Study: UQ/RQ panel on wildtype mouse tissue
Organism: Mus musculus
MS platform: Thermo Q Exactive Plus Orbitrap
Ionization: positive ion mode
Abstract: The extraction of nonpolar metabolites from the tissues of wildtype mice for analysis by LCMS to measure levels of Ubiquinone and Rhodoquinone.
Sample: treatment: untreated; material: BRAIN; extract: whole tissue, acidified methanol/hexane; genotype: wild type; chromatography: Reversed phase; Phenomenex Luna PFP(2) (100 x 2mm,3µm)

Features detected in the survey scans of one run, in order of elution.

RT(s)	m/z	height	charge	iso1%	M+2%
163	765.524	2.3e4	-	-	-
164	850.553	3.0e4	-	-	-
164	862.512	2.7e4	-	-	-
164	819.597	3.0e4	-	-	-
164	773.597	2.4e4	-	-	-
164	846.531	2.2e4	-	-	-
164	776.266	2.0e4	-	-	-
164	861.498	2.8e4	-	-	-
165	775.576	7.1e4	-	-	-
165	842.584	3.5e4	-	-	-
165	752.278	2.2e4	-	-	-
165	831.556	2.1e4	-	-	-
165	604.536	4.0e4	-	-	-
165	892.508	1.9e4	-	-	-
165	760.874	3.6e4	1	55	-
165	902.568	3.6e4	-	-	-
165	875.491	2.9e4	-	-	-
165	803.566	2.6e4	-	-	-
165	760.214	2.0e4	-	-	-
166	740.523	3.4e4	-	-	-
166	765.524	2.1e4	-	-	-
166	760.297	3.5e4	1	57	-
166	878.543	2.3e4	-	-	-
166	846.533	2.0e4	-	-	-
166	826.579	2.6e4	-	-	-
166	912.558	2.0e4	-	-	-
166	862.533	2.6e4	-	-	-
166	907.517	2.0e4	-	-	-
167	821.599	3.0e4	-	-	-
167	902.591	4.1e4	-	-	-
167	862.513	2.7e4	-	-	-
168	842.571	2.9e4	-	-	-
168	890.474	2.2e4	-	-	-
168	822.557	2.5e4	-	-	-
168	815.529	2.1e4	-	-	-
168	824.598	2.3e4	-	-	-
168	906.597	3.3e4	-	-	-
168	861.520	2.7e4	-	-	-
168	613.551	2.0e4	-	-	-
168	749.577	3.5e4	-	-	-
168	862.532	3.0e4	-	-	-
169	803.564	2.6e4	-	-	-
169	854.557	2.3e4	-	-	-
169	760.874	3.8e4	-	-	-
169	788.915	2.4e4	-	-	-
169	890.465	2.3e4	-	-	-
169	752.840	2.1e4	-	-	-
169	892.496	2.1e4	1	57	-
169	821.582	2.7e4	-	-	-
169	826.570	3.1e4	-	-	-
169	882.497	2.2e4	-	-	-
169	854.580	2.9e4	-	-	-
169	860.626	3.1e4	1	49	-
169	892.514	2.7e4	-	-	-
169	863.539	2.2e4	-	-	-
170	883.527	2.4e4	-	-	-
170	912.554	2.2e4	-	-	-
170	889.573	4.4e4	-	-	-
170	902.567	3.5e4	-	-	-
170	822.543	3.3e4	-	-	-
170	890.474	2.0e4	-	-	-
170	775.578	7.1e4	-	-	-
170	805.569	3.9e4	-	-	-
170	773.600	3.1e4	-	-	-
170	826.583	2.7e4	-	-	-
171	918.551	2.4e4	-	-	-
171	760.216	2.1e4	-	-	-
171	821.585	2.7e4	-	-	-
171	760.297	3.4e4	-	-	-
171	765.514	2.4e4	-	-	-
171	903.568	2.3e4	-	-	-
171	826.573	2.8e4	-	-	-
171	892.499	1.9e4	-	-	-
171	772.580	7.6e4	-	-	-
171	819.599	3.5e4	-	-	-
171	788.914	2.3e4	-	-	-
172	760.874	4.2e4	1	56	-
172	907.504	2.8e4	-	-	-
172	805.561	3.2e4	-	-	-
172	824.601	2.3e4	-	-	-
172	872.556	2.6e4	-	-	-
173	758.224	2.0e4	-	-	-
173	775.580	7.1e4	-	-	-
173	765.523	2.4e4	-	-	-
173	852.502	2.1e4	-	-	-
173	877.556	3.3e4	-	-	-
173	908.519	2.0e4	-	-	-
173	911.551	2.3e4	-	-	-
174	848.553	2.7e4	-	-	-
174	860.630	2.0e4	-	-	-
174	902.590	4.1e4	-	-	-
174	821.577	2.7e4	-	-	-
174	890.474	2.5e4	-	-	-
174	912.554	2.1e4	-	-	-
174	819.584	2.6e4	-	-	-
174	814.519	4.4e4	-	-	-
174	845.532	3.1e4	-	-	-
175	842.582	3.6e4	-	-	-
175	868.539	2.0e4	-	-	-
175	875.493	3.1e4	-	-	-
